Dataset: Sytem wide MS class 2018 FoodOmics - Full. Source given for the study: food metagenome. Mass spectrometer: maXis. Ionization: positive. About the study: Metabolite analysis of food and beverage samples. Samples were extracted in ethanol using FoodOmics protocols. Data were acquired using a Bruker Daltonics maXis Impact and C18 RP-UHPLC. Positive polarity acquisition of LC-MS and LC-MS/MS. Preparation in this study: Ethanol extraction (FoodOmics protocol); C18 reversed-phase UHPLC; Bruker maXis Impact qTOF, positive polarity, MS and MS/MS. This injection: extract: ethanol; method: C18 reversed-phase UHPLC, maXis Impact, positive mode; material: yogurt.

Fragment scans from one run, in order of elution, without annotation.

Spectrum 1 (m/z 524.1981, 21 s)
                 m/z    RelativeIntensity
-----------------------------------------
            136.0756                  100
            182.0806                   97
            165.0547                   96
            273.0942                   42
            147.0439                   15
            123.0443                   15
            137.0793                   12
            166.0593                   11
            183.0852                   11
            119.0488                   11
            163.0584                    6
            183.0533                    4
            274.0962                    4
            145.0500                    4
            192.0570                    4
            263.0638                    4
             85.0300                    4
            365.1038                    4
             95.0500                    4
            255.0728                    3
            305.0772                    3
            354.1081                    3
            245.0524                    2
            345.1020                    2
            184.0669                    2
            275.1053                    2
            264.0643                    2
            307.0680                    2

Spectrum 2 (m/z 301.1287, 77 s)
                 m/z    RelativeIntensity
-----------------------------------------
            183.0914                  100
            228.1138                   31
            184.0941                   12
            229.1151                    6
            210.0976                    5

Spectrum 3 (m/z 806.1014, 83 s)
                 m/z    RelativeIntensity
-----------------------------------------
            644.0089                  100
            185.0784                   71
            645.0115                   16
            186.0822                    9
            643.9415                    5

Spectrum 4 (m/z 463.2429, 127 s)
                 m/z    RelativeIntensity
-----------------------------------------
            136.0756                  100
            129.1020                   23
            240.1323                   13
            119.0464                   10
            299.1415                   10
            215.1369                    9
             91.0543                    9
            137.0778                    7
            147.0424                    7
            343.2331                    7
            181.0972                    6
            239.1113                    5
            239.1501                    5
            240.0975                    4

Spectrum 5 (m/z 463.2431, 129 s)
                 m/z    RelativeIntensity
-----------------------------------------
            136.0750                  100
            215.1407                   15
            129.1015                   14
            299.1385                   10
            240.1360                    8
            239.1467                    7
            119.0480                    7
            137.0787                    7
            129.0666                    5
            257.1256                    5
            130.1057                    5
            147.0430                    5
            367.2050                    4
            181.0991                    4
            146.0906                    4

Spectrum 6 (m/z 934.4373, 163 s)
                 m/z    RelativeIntensity
-----------------------------------------
            934.4379                  100
            746.3596                   62
            688.3148                   47
            787.3813                   38
            747.3633                   34
            500.2350                   34
            670.3048                   29
            599.3019                   25
            788.3903                   22
            769.3741                   22
            617.2786                   22
            429.1979                   21
            689.3203                   20
            599.2710                   19
            282.1440                   17
            401.2054                   14
            770.3813                   14
            581.2576                   13
            302.1334                   13
            671.3040                   12
            548.2559                   11
            470.2258                   10
            600.3022                   10
            582.2613                   10
            748.3600                   10
            653.2941                    9
            171.1142                    9
            652.2910                    9

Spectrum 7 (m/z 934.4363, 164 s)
                 m/z    RelativeIntensity
-----------------------------------------
            934.4343                  100
            746.3556                   63
            688.3154                   45
            500.2353                   43
            787.3836                   41
            429.1982                   38
            599.2982                   35
            670.3060                   33
            747.3615                   30
            282.1438                   30
            769.3710                   29
            788.3875                   20
            470.2239                   18
            411.1886                   17
            617.2771                   16
            401.2031                   16
            652.2896                   15
            689.3155                   15
            501.2391                   15
            302.1353                   14
            452.2120                   12
            581.2646                   12
            199.1068                   12
            430.1991                   12
            770.3737                   12
            671.3036                   12
            300.1532                   12
            653.2874                   10

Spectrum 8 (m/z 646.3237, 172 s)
                 m/z    RelativeIntensity
-----------------------------------------
            644.3727                  100
            527.2968                   15
            244.0924                   14
            644.0125                   12
            175.1190                   10
            311.1803                    7
            357.1785                    7
            528.2976                    6
            226.1172                    6
            271.1776                    5
            158.0914                    5
            295.1390                    5
            172.1093                    5
            482.2353                    5
            155.0817                    4
            283.1421                    4
            411.1954                    4
            217.1143                    4
            340.1648                    4
            226.0841                    4
            515.3359                    4
            199.0702                    4
            245.0960                    4
            312.1624                    4
            642.3257                    4
            366.1743                    3
            454.2380                    3
            115.0873                    3

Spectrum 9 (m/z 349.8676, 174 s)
                 m/z    RelativeIntensity
-----------------------------------------
            129.1017                  100
            216.1339                   21
             84.0811                   20
            104.0532                    9
             72.0818                    9
            155.1179                    9
            201.0889                    5
            198.1214                    5
            347.1918                    5
            240.1348                    4
            189.0691                    4
            315.2021                    4
            110.0951                    4
            130.1056                    4
            256.1651                    4
            297.1909                    4
            157.0973                    3
            195.1128                    3
            203.1209                    3
            183.1480                    3
            228.1694                    3
            217.1347                    2
            171.1103                    2
            158.0986                    2
            199.1085                    2
            161.0726                    2

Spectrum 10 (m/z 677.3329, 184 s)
                 m/z    RelativeIntensity
-----------------------------------------
            187.1438                  100
            215.1384                   76
            431.2140                   44
            217.0819                   43
            247.1292                   32
            173.1281                   27
            316.1512                   24
            530.2808                   20
            413.2044                   18
            677.3369                   18
            316.1859                   17
            463.2032                   15
            148.0606                   15
            187.1085                   14
            502.2896                   13
            512.2720                   13
            188.1467                   13
            432.2156                   12
            215.1026                    9
            399.1877                    9
            330.1644                    9
            216.1437                    8
            288.1544                    8
            531.2867                    8
            189.0866                    8
            417.1984                    7
            251.1065                    6
            445.1926                    5

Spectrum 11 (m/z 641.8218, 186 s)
                 m/z    RelativeIntensity
-----------------------------------------
            314.1713                  100
            217.1191                   47
            380.1713                   26
            397.1669                   25
            363.1789                   21
            269.1079                   20
            235.1178                   17
            315.1745                   15
            485.2386                   15
            173.1287                   11
            380.6729                   11
            241.1132                   10
            302.1483                   10
            391.1767                   10
            573.3212                    9
            631.2756                    9
            641.8249                    8
            366.1737                    7
            474.2137                    7
            428.6943                    6
            183.1512                    6
            252.0815                    6
            324.6530                    6
            195.1115                    5
            485.7458                    5
            251.1041                    5
            381.1725                    5
            166.0610                    5

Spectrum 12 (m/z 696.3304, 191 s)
                 m/z    RelativeIntensity
-----------------------------------------
            187.1438                  100
            447.2107                   66
            249.1082                   57
            215.1387                   46
            696.3279                   44
            171.1133                   28
            199.1080                   27
            181.0991                   19
            282.1433                   19
            231.0985                   19
            188.1485                   18
            448.2117                   17
            559.2719                   16
            203.1025                   15
            274.1038                   14
            268.1270                   13
            148.0618                   13
            387.1871                   13
            541.2621                   12
            351.1640                   12
            250.1125                   12
            429.1956                   12
            369.1790                   12
            345.1391                   12
            317.1454                   11
            411.1891                   11
            198.0867                   10
            286.1793                    9

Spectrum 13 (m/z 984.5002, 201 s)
                 m/z    RelativeIntensity
-----------------------------------------
            984.4982                  100
            838.4307                   19
            524.2714                   16
            411.1861                   13
            739.3607                   10
            185.0919                    7
            839.4304                    7
            820.4233                    7
            967.4849                    7
            157.0986                    7
            638.3215                    6
            496.2777                    6
            800.4190                    6
            821.4129                    5
            437.2440                    5
            324.1549                    5
            721.3476                    5
            574.3179                    5
            740.3589                    5
            412.1857                    4
            461.2301                    4
            525.2769                    3
            897.4601                    3
            297.1596                    3
            966.4996                    3
            282.1445                    3
            551.2750                    3
            639.3115                    3

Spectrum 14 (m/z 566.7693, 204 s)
                 m/z    RelativeIntensity
-----------------------------------------
            136.0751                  100
            207.1134                   72
            120.0797                   41
            129.1019                   35
            235.1065                   33
            362.2017                   20
            240.1315                   19
            283.1443                   18
            355.2001                   17
            227.1021                   15
            147.0778                   14
            199.1067                   14
            130.0509                   14
            236.1071                    9
            382.1771                    8
            442.2346                    8
            284.1495                    7
            137.0817                    7
            363.1992                    7
            345.1791                    6
            491.2498                    5
            121.0860                    5
            337.1854                    5
            234.1108                    5
             70.0660                    5
            244.1293                    5
            208.1157                    5
            110.0689                    4

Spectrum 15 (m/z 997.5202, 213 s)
                 m/z    RelativeIntensity
-----------------------------------------
            569.2929                  100
            997.5198                   48
            570.2954                   29
            656.3249                   22
            865.4661                   17
            437.2389                   11
            324.1554                   11
            657.3293                    9
            866.4681                    9
            752.3834                    6
            571.2973                    6
            472.2401                    5
            552.2678                    5
            213.1596                    5
            411.1896                    5
            524.2697                    5
            526.2886                    4
            455.2144                    4
            785.3675                    4
            429.2332                    4
            508.2762                    4
            185.1649                    4
            753.3835                    3
            438.2426                    3
            342.2018                    3
            409.2440                    2
            980.5063                    2
            185.0924                    2

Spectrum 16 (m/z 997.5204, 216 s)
                 m/z    RelativeIntensity
-----------------------------------------
            569.2952                  100
            997.5263                   30
            656.3223                   23
            570.2983                   22
            324.1553                   13
            865.4569                   12
            213.1630                   10
            437.2399                    8
            866.4633                    7
            524.2833                    6
            411.2224                    6
            472.2489                    6
            526.2922                    6
            571.2961                    6
            186.0893                    6
            630.3297                    6
            157.0964                    5
            185.1610                    5
            657.3325                    5
            710.3549                    5

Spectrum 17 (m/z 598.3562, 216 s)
                 m/z    RelativeIntensity
-----------------------------------------
            244.1291                  100
            147.0764                   28
            245.1324                   13
            227.1022                    8
            130.0490                    6
            216.1347                    5
            129.1016                    5
            311.1710                    5
            416.2134                    5
             70.0658                    4
            216.0982                    4
            101.0705                    4
            544.3107                    3
            169.1335                    3
             86.0967                    3
            329.1811                    3
            440.2525                    2
            344.1933                    2
            303.1286                    2

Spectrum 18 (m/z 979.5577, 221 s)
                 m/z    RelativeIntensity
-----------------------------------------
            979.5584                  100
            620.3693                   11
            240.1346                    9
            544.3109                    9
            381.2477                    8
            215.1385                    8
            962.5209                    7
            424.2531                    7
            733.4514                    7
            129.1072                    6
            507.2904                    6
            244.1348                    6
            621.3765                    6

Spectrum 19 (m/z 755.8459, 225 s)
                 m/z    RelativeIntensity
-----------------------------------------
            136.0745                  100
            147.0756                   50
            310.1375                   42
            130.0489                   27
            601.2812                   14
            601.7819                   11
            250.1159                   10
            227.1119                   10
            591.2851                    9
            137.0769                    9
            244.1384                    8
            754.3441                    8
            407.1984                    8
            299.1365                    8
            520.2518                    7
            519.7505                    6
            602.2813                    6
            293.1115                    6
            119.0480                    6
            311.1404                    5
             86.0954                    5
            755.8439                    5
            228.1314                    4
            747.3377                    4
            278.1106                    4
            726.3558                    4
            171.1112                    4
            379.2045                    4

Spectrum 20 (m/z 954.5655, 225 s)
                 m/z    RelativeIntensity
-----------------------------------------
            954.5649                  100
            326.1698                    2
            414.2423                    1
            327.2124                    1
            605.3455                    1
            718.3438                    1
            841.4775                    1
            541.3303                    1
            854.4295                    1
            482.2917                    1
            582.3267                    1
            328.2161                    1

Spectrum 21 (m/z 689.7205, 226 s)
                 m/z    RelativeIntensity
-----------------------------------------
            244.1266                  100
            147.0751                   24
            173.1267                   24
            226.1157                   16
            245.1294                   13
            201.1219                   12
            354.2094                   11
            524.3150                   11
            129.1007                   11
            425.2462                    9
            227.1018                    9
            216.0952                    8
            504.2409                    7
            130.0490                    7
            239.1466                    6
            240.1325                    5
            169.1320                    5
             70.0649                    5
            470.7718                    5
            503.2367                    5
            198.1216                    5
            233.1277                    5
            216.1327                    4
            197.1254                    4
            243.1366                    4
            643.3705                    4
            471.2715                    4
            621.3657                    4

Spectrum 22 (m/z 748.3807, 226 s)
                 m/z    RelativeIntensity
-----------------------------------------
            328.2198                  100
            292.1269                   60
            197.1269                   46
            136.0748                   45
            169.1317                   41
            421.1680                   38
            181.0950                   30
            457.2619                   27
            231.1681                   20
            329.2219                   19
            748.3809                   18
            617.2855                   11
            258.1043                   10
            280.1639                   10
            293.1291                    9
            275.0988                    8
            422.1731                    7
            439.2526                    7
            209.0899                    7
            404.1410                    6
            198.1313                    6
            264.1308                    5
            338.1338                    5
            458.2642                    5
            258.0752                    4
            393.2437                    4
            518.2158                    4
            618.2907                    4

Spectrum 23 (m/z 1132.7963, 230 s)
                 m/z    RelativeIntensity
-----------------------------------------
            274.0918                  100
            292.1030                   62
            204.0867                   36
            186.0762                   28
            126.0550                   18
            275.0946                   14
            256.0818                   13
            495.1834                   12
            148.0581                   11
            197.0449                   10
            167.0336                    8
            366.1407                    8
            500.2347                    7
            168.0669                    7
            732.4143                    6
            144.0642                    5
             84.0446                    5
            599.3018                    5
            247.1293                    4
            746.3564                    4
            816.7750                    4
            157.1329                    4
            205.0890                    4
            214.0690                    4
            232.0800                    4
            138.0528                    4
            215.0588                    4
            121.0299                    4

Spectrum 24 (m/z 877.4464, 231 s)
                 m/z    RelativeIntensity
-----------------------------------------
            302.1692                  100
            877.4459                   74
            284.1591                   67
            631.3259                   60
            730.3915                   57
            397.2404                   56
            201.1216                   39
            516.2982                   35
            463.2021                   32
            613.3159                   32
            712.3836                   32
            415.2529                   32
            215.1376                   32
            431.2114                   31
            173.1277                   29
            498.2897                   29
            316.1488                   24
            731.3968                   22
            330.1648                   21
            247.1266                   19
            187.1420                   18
            632.3278                   18
            303.1712                   18
            576.2825                   18
            677.3297                   16
            316.1839                   16
            398.2432                   15
            480.2793                   14

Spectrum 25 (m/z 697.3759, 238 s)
                 m/z    RelativeIntensity
-----------------------------------------
            648.3875                  100
            648.8883                   89
            697.3752                   78
            201.1230                   59
            649.3893                   30
            229.1182                   27
            534.3326                   24
            628.4116                   20
            590.8756                   17
             86.0966                   17
            492.2880                   17
            491.7885                   16
            175.1191                   16
            387.2708                   16
            534.8305                   15
            477.7916                   14
            639.8789                   14
            226.1184                   13
            311.2065                   11
            591.3795                   10
            539.3222                   10
            478.2905                   10
            500.3590                    9
            639.3811                    8
            640.3768                    8
            649.8904                    7
            288.2026                    6
            202.1254                    6

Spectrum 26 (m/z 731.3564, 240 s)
                 m/z    RelativeIntensity
-----------------------------------------
            244.1285                  100
            147.0773                   35
            234.1073                   23
            130.0481                   20
            527.2947                   19
            245.1290                   17
            261.1267                   17
            120.0802                   17
            217.1324                   17
            136.0752                   13
            233.1291                   13
            341.1833                   12
            129.1017                   11
            226.1530                   11
             70.0662                   11
            526.2438                    8
            328.1623                    8
            612.3134                    8
            408.1905                    7
            217.0836                    7
            258.1088                    7
            263.1312                    7
            703.3568                    7
            227.1019                    7
            284.1241                    7
            642.3241                    6
            246.1304                    6
            613.3036                    6

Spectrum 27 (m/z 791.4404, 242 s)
                 m/z    RelativeIntensity
-----------------------------------------
            791.4391                  100
            644.3730                   12
            357.1797                    8
            244.0943                    8
            788.4354                    4
            626.3577                    3
             86.0958                    3
            645.3737                    3
            245.1248                    3
            263.1381                    3
            129.1044                    3
            358.1786                    3
            418.2387                    3
            130.0486                    2
            226.1187                    2
            151.0094                    2
            741.3459                    2
            339.1667                    2
            217.1346                    2
            509.2355                    2
            662.3898                    2
            166.0838                    2
            120.0831                    2

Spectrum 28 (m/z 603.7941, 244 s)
                 m/z    RelativeIntensity
-----------------------------------------
            188.0701                  100
            205.0991                   27
            211.1454                   22
            415.2322                   22
            183.1482                   19
            159.0923                   19
            146.0606                   17
            129.1019                   16
            174.0873                   14
            318.1819                   13
            189.0733                   13
            202.0818                   11
            240.1352                    9
            560.2689                    8
            115.0518                    8
            331.1219                    8
            416.2278                    7
            169.1297                    7
            326.2066                    6
            313.1137                    6
            285.8374                    5
            498.2354                    5
             70.0720                    5
            157.0573                    5
            104.0548                    5
            229.1588                    5
            319.1845                    5
            542.2520                    5

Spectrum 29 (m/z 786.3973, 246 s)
                 m/z    RelativeIntensity
-----------------------------------------
            243.1086                  100
            390.1771                   68
            261.1234                   37
            132.0764                   28
            424.1866                   26
            233.1281                   24
            226.0819                   22
            244.1253                   20
            187.1073                   20
            495.2238                   18
            391.1802                   17
            129.1019                   16
            623.3176                   16
            503.2610                   13
            373.1508                   12
            136.0755                   11
            315.2021                    9
            120.0808                    9
            215.1133                    8
            425.1897                    8
            755.3405                    7
            209.0555                    7
            521.2398                    7
            624.3219                    7
            262.1263                    6
            217.1331                    6
            245.1279                    6
            496.2255                    6

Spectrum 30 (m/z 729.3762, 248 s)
                 m/z    RelativeIntensity
-----------------------------------------
            248.1388                  100
            233.1285                   79
            261.1232                   78
            276.1343                   70
            231.1132                   57
            187.1080                   57
            129.1022                   54
            424.1865                   44
            389.2179                   44
            623.3220                   28
            495.2239                   27
            258.1234                   23
            136.0751                   21
            371.2078                   19
            230.1291                   17
            372.1980                   15
            186.0914                   14
            120.0787                   14
            249.1423                   13
            277.1369                   13
            405.2114                   12
            315.2027                   12
            262.1250                   11
            720.8733                   11
            720.3713                   10
            425.1946                   10
            390.2226                   10
            200.1408                   10

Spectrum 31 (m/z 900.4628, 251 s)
                 m/z    RelativeIntensity
-----------------------------------------
            187.1083                  100
            261.1225                   89
            228.1341                   88
            623.3221                   85
            617.3021                   84
            424.1870                   77
            129.1013                   70
            359.2028                   63
            495.2239                   62
            342.1773                   62
            357.1506                   60
            470.2385                   60
            243.1111                   58
            900.4594                   56
            233.1288                   55
            883.4314                   55
            730.3865                   54
            809.4174                   53
            315.2005                   48
            200.1390                   47
            390.1778                   44
            600.2783                   42
            504.2186                   39
            755.3365                   33
            386.2363                   31
            340.1265                   29
            713.3626                   27
            589.3092                   26

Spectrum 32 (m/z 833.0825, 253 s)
                 m/z    RelativeIntensity
-----------------------------------------
            341.1823                  100
            244.1293                   51
            342.1862                   15
            147.0772                    8
            296.1611                    8
            245.1323                    8
            395.2297                    7
            742.3689                    7
            488.2524                    6
            367.2361                    6
            526.2709                    6
            742.8674                    5
            278.1509                    5
            120.0813                    5
            637.7961                    5
            637.2997                    5
            329.1801                    5
            242.1504                    4
            377.2214                    4
            673.3436                    4
            743.3723                    3
            324.1549                    3
            527.2754                    3
            266.1255                    3
            252.1368                    3
            110.0718                    2
            343.1985                    2
            396.2366                    2

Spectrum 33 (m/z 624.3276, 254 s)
                 m/z    RelativeIntensity
-----------------------------------------
            622.0287                  100
            540.0059                   11
            120.0805                    4
            477.9889                    4
            558.0167                    4
            219.1492                    3
            393.9699                    2
            455.9873                    2
            475.9934                    2

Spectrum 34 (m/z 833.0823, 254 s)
                 m/z    RelativeIntensity
-----------------------------------------
            341.1813                  100
            244.1298                   51
            342.1844                   26
            526.2677                   10
            395.2278                    9
            296.1639                    9
            245.1330                    9
            120.0818                    8
            147.0759                    8
            673.3301                    6
            298.1786                    5
            367.2357                    5
            742.3658                    5
            488.2591                    5
            498.2710                    5
            377.2130                    5
            743.3664                    5
            278.1501                    5
            351.2032                    4
            783.3634                    4
            227.1021                    4
            324.1529                    4
            217.1315                    4
            329.1844                    4
            171.1111                    3
            242.1516                    3
            645.3475                    3
            343.1839                    3

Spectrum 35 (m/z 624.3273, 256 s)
                 m/z    RelativeIntensity
-----------------------------------------
            622.0289                  100
            540.0057                   11
            477.9890                    4
            558.0156                    4
            393.9695                    3
            475.9942                    2
            455.9861                    2

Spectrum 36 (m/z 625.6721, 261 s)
                 m/z    RelativeIntensity
-----------------------------------------
            622.0288                  100
            623.0320                   73
            540.0063                   17
            120.0807                   14
            624.0319                   12
            477.9901                    8
            541.0078                    8
            558.0162                    7
            475.9936                    5
            393.9706                    5
            331.9544                    4
            455.9877                    4
            299.2073                    4
            593.8051                    4
            413.9777                    3
            415.9752                    3
            129.1020                    3
            191.1185                    3
            478.9898                    2
            594.3082                    2
            279.1702                    2
            559.0236                    2
            183.1493                    2
            351.9579                    2

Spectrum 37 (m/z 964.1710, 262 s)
                 m/z    RelativeIntensity
-----------------------------------------
            261.1227                  100
            233.1286                   95
            187.1077                   92
            424.1882                   80
            136.0755                   78
            299.1390                   74
            495.2240                   73
            623.3198                   70
            129.1022                   69
            780.9122                   63
            809.4188                   61
            781.4133                   52
            883.4360                   52
            455.1923                   41
            911.4904                   40
            854.4462                   40
            357.1518                   39
            315.2036                   39
            535.2709                   39
            854.9468                   36
            327.1342                   35
            810.4209                   35
            546.2987                   32
            910.9890                   32
            583.2515                   31
            755.3412                   29
            229.0937                   28
            535.7737                   28

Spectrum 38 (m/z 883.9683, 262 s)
                 m/z    RelativeIntensity
-----------------------------------------
            244.1299                  100
            201.1235                   74
            300.1920                   68
            173.1287                   26
            245.1304                   22
            883.9662                   16
            217.1335                   14
            147.0764                   12
            652.3438                   11
            463.2544                   10
            301.1949                   10
            136.0753                   10
            652.8464                    8
            816.4401                    8
            202.1258                    7
            435.2592                    7
            734.3804                    6
            235.1426                    6
            255.1693                    6
            733.8733                    6
            408.1902                    5
            530.2836                    5
            653.3479                    5
            734.8786                    5
            560.3058                    5
            530.7834                    4
            130.0495                    4
            695.3469                    4

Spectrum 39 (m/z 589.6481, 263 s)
                 m/z    RelativeIntensity
-----------------------------------------
            173.1285                  100
            244.1294                   93
            201.1236                   85
            136.0751                   76
            217.1336                   48
            147.0760                   39
            300.1917                   33
            245.1290                   31
            233.1291                   24
            155.0838                   23
            235.1419                   19
            392.1895                   17
            129.1001                   16
            110.0720                   15
            339.1424                   13
            187.1079                   13
            202.1272                   12
            337.2281                   12
            155.1193                   11
            261.1248                   11
            329.1572                   11
            120.0827                   11
            130.0515                   10
            393.1945                   10
            504.2110                   10
            218.1347                   10
            456.1989                    9
            448.2072                    9

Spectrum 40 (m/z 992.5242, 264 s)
                 m/z    RelativeIntensity
-----------------------------------------
            992.5253                  100
            187.1072                   74
            809.4200                   59
            623.3196                   57
            129.1021                   53
            315.2029                   51
            185.1290                   48
            424.1881                   42
            495.2259                   40
            357.1526                   39
            261.1236                   38
            801.4263                   36
            883.4362                   36
            654.3573                   35
            914.5089                   35
            526.2987                   34
            637.3305                   33
            784.3981                   32
            157.1333                   29
            549.3036                   29
            810.4228                   27
            897.4850                   26
            386.2390                   25
            298.2131                   25
            504.2205                   25
            884.4396                   25
            233.1282                   24
            200.1402                   23

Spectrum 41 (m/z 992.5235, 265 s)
                 m/z    RelativeIntensity
-----------------------------------------
            187.1081                  100
            992.5214                   84
            129.1019                   70
            809.4222                   69
            623.3183                   66
            185.1280                   59
            495.2247                   52
            883.4363                   44
            315.2039                   44
            261.1228                   40
            801.4213                   39
            637.3330                   36
            424.1873                   34
            914.5119                   33
            526.2986                   32
            784.3980                   32
            157.1335                   32
            654.3581                   30
            810.4171                   29
            200.1400                   28
            549.3042                   27
            228.1340                   26
            884.4424                   25
            136.0763                   25
            233.1303                   24
            298.2112                   24
            915.5101                   24
            386.2394                   24

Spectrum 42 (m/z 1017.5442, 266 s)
                 m/z    RelativeIntensity
-----------------------------------------
            640.3663                  100
            641.3702                   37
           1017.5438                   35
            787.4334                   18
            323.1705                    9
            886.4526                    8
            788.4351                    7
            543.3188                    7
            642.3707                    6
            404.1631                    6
            887.4506                    5
            231.1181                    5
            509.2728                    5
            410.2049                    5
            378.1879                    4
            245.1278                    4
            203.1214                    4
            491.2644                    4
            475.2380                    4
            700.3521                    3
            544.3165                    3
            622.3566                    3
            120.0814                    3
            623.3486                    3
            324.1729                    2
            510.2776                    2
            217.1329                    2
            701.3515                    2

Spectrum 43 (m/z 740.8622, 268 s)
                 m/z    RelativeIntensity
-----------------------------------------
            263.1386                  100
            226.1555                   24
            217.1322                   23
            264.1427                   22
            233.0953                   21
            261.0874                   19
            395.2055                   16
            185.0902                   16
            515.2811                   15
            231.1721                   14
            500.2773                   14
            615.3535                   14
            615.8563                   13
            714.3826                   12
            630.3626                   12
            245.1286                   11
             70.0665                   10
            610.8187                   10
            630.8635                   10
            129.1010                    9
            443.7359                    9
            500.7766                    9
            389.2192                    9
            515.7792                    9
            458.7368                    8
            467.7433                    8
            166.0850                    7
            326.1704                    7

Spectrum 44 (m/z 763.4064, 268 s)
                 m/z    RelativeIntensity
-----------------------------------------
            244.1290                  100
            147.0755                   22
            245.1311                   21
            337.2225                   17
            365.2189                   16
            609.3388                    8
            263.1391                    8
            227.1042                    8
            217.1324                    7
            299.1338                    6
            235.1435                    5
            281.1229                    5
            366.2192                    4
             70.0666                    4
            183.1493                    4
            136.0768                    4
            412.2210                    4
            130.0496                    4
            655.3389                    3
            212.0996                    3
            252.1348                    3
            384.2269                    3
            338.2282                    3
            360.1934                    3
            610.3475                    3
            399.2031                    3
            155.0831                    3
            219.1473                    2

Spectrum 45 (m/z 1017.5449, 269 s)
                 m/z    RelativeIntensity
-----------------------------------------
            640.3661                  100
           1017.5435                   37
            641.3679                   33
            787.4344                   18
            886.4484                   12
            642.3746                    9
            323.1721                    9
            788.4395                    8
            509.2704                    7
            543.3172                    6
            410.2088                    5
            491.2613                    5
            887.4606                    5
            378.1832                    5
            404.1617                    4
            231.1161                    4
            700.3499                    4
            475.2371                    4
            656.3381                    3
            868.4365                    3
            245.1298                    3
            120.0807                    3
            788.3772                    3
            622.3591                    3
            470.2406                    2
            672.3536                    2
            701.3569                    2
            379.1897                    2

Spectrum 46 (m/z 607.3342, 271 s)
                 m/z    RelativeIntensity
-----------------------------------------
            230.1150                  100
            337.2262                   38
            185.1656                   27
            120.0806                   25
            136.0756                   24
            365.2202                   22
            231.1167                   19
            245.1244                   19
            213.1598                   17
            213.0847                   15
            261.1261                   15
            217.1338                   14
             70.0669                   13
            155.0838                   12
            129.1036                   12
            183.1461                   10
            594.3265                   10
            252.1355                    9
            581.3459                    8
            132.1001                    7
            603.8110                    7
            377.2166                    6
            595.3359                    6
            133.0611                    6
             86.0979                    6
            233.1300                    6
            408.1901                    6
            484.2823                    6

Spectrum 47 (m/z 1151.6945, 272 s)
                 m/z    RelativeIntensity
-----------------------------------------
           1151.6930                  100
            682.3917                    3
            583.3224                    1
            554.3371                    1
            410.2439                    1
           1134.6686                    1
            683.3939                    1
           1138.0791                    1
           1048.5585                    1
            197.1249                    1

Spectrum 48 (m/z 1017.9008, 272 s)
                 m/z    RelativeIntensity
-----------------------------------------
            640.3664                  100
            641.3679                   36
            787.4344                   17
           1017.8950                   11
            323.1706                   10
            886.4483                    9
            642.3716                    9
            509.2698                    9
            216.0989                    9
            788.4413                    8
            632.3718                    8
            643.3735                    7
            681.9098                    6
            543.3122                    6
            887.4828                    6
            682.4058                    6
            530.2889                    5
            410.2000                    5
            936.8389                    5
            700.3452                    5
            378.1878                    5
            475.2386                    4
            120.0788                    4
            404.1629                    4
            216.1350                    4
            839.4979                    4
            887.8160                    3
            788.3885                    3

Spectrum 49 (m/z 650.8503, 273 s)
                 m/z    RelativeIntensity
-----------------------------------------
            230.1135                  100
            201.1232                   49
            337.2237                   37
            173.1284                   34
            300.1919                   26
            365.2185                   23
            183.1488                   18
            155.0816                   16
            594.3235                   13
            213.0870                   12
            231.1152                   11
            252.1354                   11
            609.3367                   11
             70.0661                   10
            245.1284                   10
            217.1330                   10
            136.0755                    9
            338.2261                    8
            399.2040                    7
            133.0605                    6
            301.1946                    6
            202.1273                    6
            581.3453                    5
            240.1696                    5
            595.3270                    5
            261.1231                    5
            366.2217                    5
            120.0806                    5

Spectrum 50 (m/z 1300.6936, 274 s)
                 m/z    RelativeIntensity
-----------------------------------------
            594.3237                  100
           1300.6924                   69
            595.3259                   35
            838.4492                   30
            365.2202                   23
            839.4467                   19
            609.3394                   15
           1071.5796                   12
            300.1949                   12
            337.2260                   11
            366.2210                   10
            230.1130                    9
            201.1219                    8
            463.2563                    8
            596.3265                    8
           1072.5990                    7
            399.2036                    5
           1001.5173                    5
            804.4277                    5
           1002.5093                    5
            707.3845                    5
            840.4497                    4
            560.3069                    4
            581.3494                    4
            440.2562                    4
            861.4512                    4
            561.3106                    4
            562.2692                    3

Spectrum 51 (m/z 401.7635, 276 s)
                 m/z    RelativeIntensity
-----------------------------------------
            251.1504                  100
            364.2351                   43
            166.0611                   40
            229.1525                   36
            110.0717                   35
            223.1557                   34
            234.1263                   33
            233.1386                   19
            376.1971                   18
            279.1457                   17
            365.2423                   16
            261.1369                   15
            252.1538                   14
             70.0660                   13
            178.1325                   13
            211.1459                   10
            138.0687                   10
            183.1491                    8
            377.2025                    8
             86.0978                    7
            224.1586                    6
            346.2292                    6
            324.2304                    5
            235.1235                    5
            147.0799                    4
            190.1306                    4
            183.0111                    4
